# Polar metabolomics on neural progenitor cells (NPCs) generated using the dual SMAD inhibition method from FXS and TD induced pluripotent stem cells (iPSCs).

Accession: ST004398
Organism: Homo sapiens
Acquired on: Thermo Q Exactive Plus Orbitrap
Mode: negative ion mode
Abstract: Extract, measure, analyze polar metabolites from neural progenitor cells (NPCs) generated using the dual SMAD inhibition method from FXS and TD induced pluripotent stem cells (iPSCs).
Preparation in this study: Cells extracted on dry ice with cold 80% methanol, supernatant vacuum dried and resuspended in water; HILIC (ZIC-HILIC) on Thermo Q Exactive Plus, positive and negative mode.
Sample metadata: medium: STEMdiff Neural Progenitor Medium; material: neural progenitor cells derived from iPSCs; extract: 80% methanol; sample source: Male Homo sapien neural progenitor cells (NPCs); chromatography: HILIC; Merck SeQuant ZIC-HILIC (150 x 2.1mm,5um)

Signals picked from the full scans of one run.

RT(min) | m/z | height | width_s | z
7.27 | 211.001 | 5.9e5 | 11 | -
7.27 | 258.982 | 2.5e5 | 11 | -
7.27 | 85.039 | 1.8e5 | 16 | -
7.28 | 267.025 | 1.4e5 | 6 | -
7.30 | 183.067 | 8.2e5 | 27 | -
7.30 | 117.019 | 7.6e5 | 11 | -
7.30 | 217.072 | 4.1e5 | 26 | -
7.30 | 212.057 | 3.8e5 | 10 | -
7.30 | 213.078 | 3.5e5 | 33 | -
7.30 | 132.038 | 3.2e5 | 20 | -
7.30 | 180.040 | 3.0e5 | 26 | -
7.30 | 197.082 | 2.8e5 | 9 | -
7.30 | 147.055 | 2.5e5 | 37 | -
7.30 | 192.077 | 2.4e5 | 7 | -
7.30 | 174.041 | 2.2e5 | 9 | -
7.30 | 181.051 | 2.1e5 | 11 | -
7.30 | 92.013 | 1.8e5 | 11 | -
7.30 | 214.109 | 1.7e5 | 11 | -
7.30 | 216.052 | 1.6e5 | 7 | -
7.30 | 170.071 | 1.6e5 | 7 | -
7.30 | 124.058 | 1.4e5 | 19 | -
7.30 | 215.104 | 1.4e5 | 13 | -
7.30 | 131.060 | 1.3e5 | 6 | -
7.30 | 192.041 | 1.3e5 | 7 | -
7.30 | 280.132 | 1.2e5 | 4 | -
7.30 | 283.131 | 1.2e5 | 4 | -
7.32 | 104.024 | 5.7e5 | 24 | -
7.32 | 170.832 | 4.2e5 | 10 | -
7.32 | 272.944 | 3.8e5 | 8 | -
7.32 | 270.946 | 3.5e5 | 8 | -
7.32 | 109.003 | 3.5e5 | 19 | -
7.32 | 144.019 | 2.9e5 | 21 | -
7.32 | 158.054 | 2.8e5 | 27 | -
7.32 | 146.046 | 2.8e5 | 16 | -
7.32 | 119.035 | 2.7e5 | 24 | -
7.32 | 149.082 | 2.3e5 | 14 | -
7.32 | 206.068 | 2.1e5 | 9 | -
7.32 | 121.059 | 2.0e5 | 11 | -
7.32 | 121.003 | 2.0e5 | 9 | -
7.32 | 176.065 | 1.9e5 | 23 | -
7.32 | 190.081 | 1.9e5 | 17 | -
7.32 | 197.057 | 1.9e5 | 11 | -
7.32 | 188.046 | 1.5e5 | 7 | -
7.32 | 199.098 | 1.4e5 | 9 | -
7.32 | 166.025 | 1.4e5 | 7 | -
7.32 | 163.069 | 1.3e5 | 9 | -
7.35 | 254.882 | 8.0e5 | 8 | -
7.35 | 199.804 | 4.2e5 | 14 | -
7.35 | 168.835 | 2.5e5 | 10 | -
7.35 | 260.980 | 2.3e5 | 10 | -
7.35 | 172.829 | 2.2e5 | 6 | -
7.35 | 332.859 | 2.1e5 | 9 | -
7.35 | 151.070 | 1.9e5 | 21 | -
7.35 | 124.039 | 1.8e5 | 101 | -
7.35 | 304.999 | 1.4e5 | 6 | -
7.35 | 252.884 | 7.1e5 | 8 | -
7.35 | 330.861 | 2.0e5 | 7 | -
7.37 | 195.810 | 5.8e5 | 14 | -
7.37 | 136.032 | 4.1e5 | 7 | -
7.37 | 303.002 | 3.2e5 | 7 | -
7.37 | 167.836 | 3.0e5 | 13 | -
7.37 | 216.036 | 2.6e5 | 14 | -
7.37 | 192.088 | 2.1e5 | 11 | -
7.37 | 153.066 | 2.0e5 | 20 | -
7.37 | 329.153 | 1.7e5 | 9 | -
7.37 | 171.830 | 1.5e5 | 7 | -
7.37 | 360.087 | 1.7e5 | 9 | 1
7.39 | 239.003 | 7.0e5 | 7 | -
7.39 | 260.998 | 6.6e5 | 4 | -
7.39 | 262.996 | 4.7e5 | 6 | -
7.39 | 164.839 | 4.5e5 | 20 | -
7.39 | 169.833 | 3.6e5 | 20 | -
7.39 | 328.169 | 3.0e5 | 13 | 1
7.39 | 316.981 | 2.7e5 | 7 | -
7.39 | 228.009 | 2.7e5 | 10 | -
7.39 | 293.027 | 2.3e5 | 9 | -
7.39 | 112.986 | 2.3e5 | 13 | -
7.39 | 163.839 | 1.9e5 | 7 | -
7.39 | 325.095 | 1.7e5 | 9 | -
7.39 | 343.004 | 1.4e5 | 7 | -
7.39 | 238.007 | 1.3e5 | 7 | -
7.42 | 209.934 | 1.1e6 | 16 | -
7.42 | 140.871 | 3.4e5 | 7 | -
7.42 | 134.864 | 2.4e5 | 14 | -
7.42 | 212.928 | 2.3e5 | 9 | -
7.42 | 259.059 | 1.5e5 | 13 | -
7.42 | 234.063 | 1.4e5 | 4 | -
7.42 | 289.070 | 5.0e5 | 9 | 1
7.42 | 372.141 | 1.3e5 | 9 | -
7.44 | 136.876 | 7.8e5 | 10 | -
7.44 | 138.874 | 7.4e5 | 9 | -
7.44 | 287.911 | 5.3e5 | 10 | 1
7.44 | 371.008 | 4.9e5 | 8 | 1
7.44 | 362.027 | 4.2e5 | 7 | -
7.44 | 389.019 | 4.0e5 | 8 | 1
7.44 | 418.112 | 3.9e5 | 7 | 1
7.44 | 172.027 | 3.8e5 | 9 | -
7.44 | 267.035 | 3.7e5 | 9 | -
7.44 | 156.040 | 3.2e5 | 19 | -
7.44 | 167.056 | 3.1e5 | 26 | -
7.44 | 206.071 | 2.2e5 | 6 | -
7.44 | 441.000 | 2.1e5 | 7 | -
7.44 | 110.925 | 2.0e5 | 9 | -
7.44 | 102.018 | 1.9e5 | 10 | -
7.44 | 295.050 | 1.7e5 | 9 | -
7.44 | 474.982 | 1.6e5 | 9 | -
7.44 | 326.760 | 1.3e5 | 16 | -
7.44 | 290.906 | 1.3e5 | 11 | -
7.44 | 338.966 | 1.3e5 | 7 | -
7.45 | 445.158 | 8.5e5 | 8 | 1
7.45 | 406.902 | 3.0e5 | 17 | 1
7.45 | 370.012 | 2.4e5 | 9 | -
7.45 | 388.023 | 2.0e5 | 9 | -
7.45 | 371.136 | 1.9e5 | 10 | -
7.45 | 448.986 | 1.9e5 | 9 | -
7.45 | 475.110 | 1.8e5 | 7 | -
7.45 | 249.024 | 1.3e5 | 11 | -
7.47 | 225.089 | 1.0e6 | 7 | -
7.47 | 207.067 | 1.0e6 | 14 | -
7.47 | 211.073 | 7.3e5 | 26 | -
7.47 | 134.882 | 6.9e5 | 17 | -
7.47 | 241.084 | 6.3e5 | 3 | -
7.47 | 230.104 | 6.3e5 | 7 | -
7.47 | 255.100 | 5.9e5 | 7 | -
7.47 | 152.883 | 5.5e5 | 21 | -
7.47 | 143.035 | 5.4e5 | 23 | -
7.47 | 229.084 | 5.3e5 | 17 | -
7.47 | 150.885 | 4.9e5 | 21 | -
7.47 | 118.003 | 4.3e5 | 21 | -
7.47 | 207.088 | 4.2e5 | 10 | -
7.47 | 268.801 | 3.8e5 | 17 | -
7.47 | 269.116 | 3.6e5 | 14 | -
7.47 | 259.095 | 3.6e5 | 9 | -
7.47 | 251.105 | 3.3e5 | 18 | -
7.47 | 210.842 | 3.1e5 | 11 | -
7.47 | 271.095 | 3.1e5 | 17 | -
7.47 | 258.100 | 3.0e5 | 14 | -
7.47 | 270.798 | 2.9e5 | 17 | -
7.47 | 234.099 | 2.9e5 | 17 | -
7.47 | 246.099 | 2.9e5 | 38 | -
7.47 | 192.077 | 2.4e5 | 10 | -
7.47 | 243.065 | 2.3e5 | 23 | -
7.47 | 239.069 | 2.3e5 | 23 | -
7.47 | 207.052 | 2.3e5 | 19 | -
7.47 | 248.079 | 2.2e5 | 4 | -
7.47 | 226.084 | 2.2e5 | 9 | -
7.47 | 124.014 | 2.1e5 | 6 | -
7.47 | 252.065 | 2.0e5 | 24 | -
7.47 | 270.111 | 2.0e5 | 40 | -
7.47 | 209.059 | 1.9e5 | 11 | -
7.47 | 235.073 | 1.9e5 | 4 | -
7.47 | 269.080 | 1.8e5 | 4 | -
7.47 | 312.121 | 1.8e5 | 7 | -
7.47 | 261.110 | 1.7e5 | 7 | -
7.47 | 260.079 | 1.7e5 | 13 | -
7.47 | 265.121 | 1.7e5 | 4 | -
7.47 | 309.122 | 1.6e5 | 4 | -
7.47 | 263.105 | 1.6e5 | 13 | -
7.47 | 288.120 | 1.6e5 | 9 | -
7.47 | 224.057 | 1.5e5 | 4 | -
7.47 | 233.104 | 1.4e5 | 9 | -
7.47 | 254.116 | 1.4e5 | 14 | -
7.47 | 256.120 | 1.3e5 | 13 | -
7.47 | 266.804 | 2.3e5 | 17 | -
7.47 | 229.049 | 1.7e5 | 17 | -
7.47 | 311.042 | 1.4e5 | 10 | -
7.49 | 178.061 | 7.4e5 | 26 | -
7.49 | 174.077 | 7.3e5 | 27 | -
7.49 | 89.013 | 6.1e5 | 23 | -
7.49 | 199.062 | 5.7e5 | 21 | -
7.49 | 177.041 | 5.2e5 | 65 | -
7.49 | 174.946 | 4.7e5 | 16 | -
7.49 | 168.040 | 4.6e5 | 21 | -
7.49 | 190.892 | 4.2e5 | 13 | -
7.49 | 115.029 | 3.3e5 | 27 | -
7.49 | 186.043 | 2.9e5 | 13 | -
7.49 | 164.057 | 2.7e5 | 23 | -
7.49 | 106.043 | 2.7e5 | 7 | -
7.49 | 135.038 | 2.5e5 | 21 | -
7.49 | 136.014 | 2.5e5 | 26 | -
7.49 | 122.024 | 2.3e5 | 29 | -
7.49 | 194.056 | 2.3e5 | 26 | -
7.49 | 216.052 | 2.3e5 | 9 | -
7.49 | 202.038 | 1.9e5 | 6 | -
7.49 | 269.014 | 1.9e5 | 13 | -
7.49 | 420.109 | 1.4e5 | 10 | -
7.49 | 258.073 | 1.4e5 | 6 | -
7.49 | 320.092 | 5.0e5 | 9 | 1
7.49 | 440.872 | 3.5e5 | 17 | 1
7.49 | 379.909 | 2.2e5 | 16 | -
7.49 | 348.087 | 2.1e5 | 11 | -
7.51 | 243.100 | 7.0e5 | 7 | -
7.51 | 204.088 | 6.8e5 | 27 | -
7.51 | 193.072 | 6.7e5 | 23 | -
7.51 | 232.084 | 5.4e5 | 7 | -
7.51 | 135.019 | 4.9e5 | 50 | -
7.51 | 239.105 | 4.9e5 | 19 | -
7.51 | 240.089 | 4.5e5 | 7 | -
7.51 | 185.046 | 4.3e5 | 23 | -
7.51 | 217.083 | 4.0e5 | 19 | -
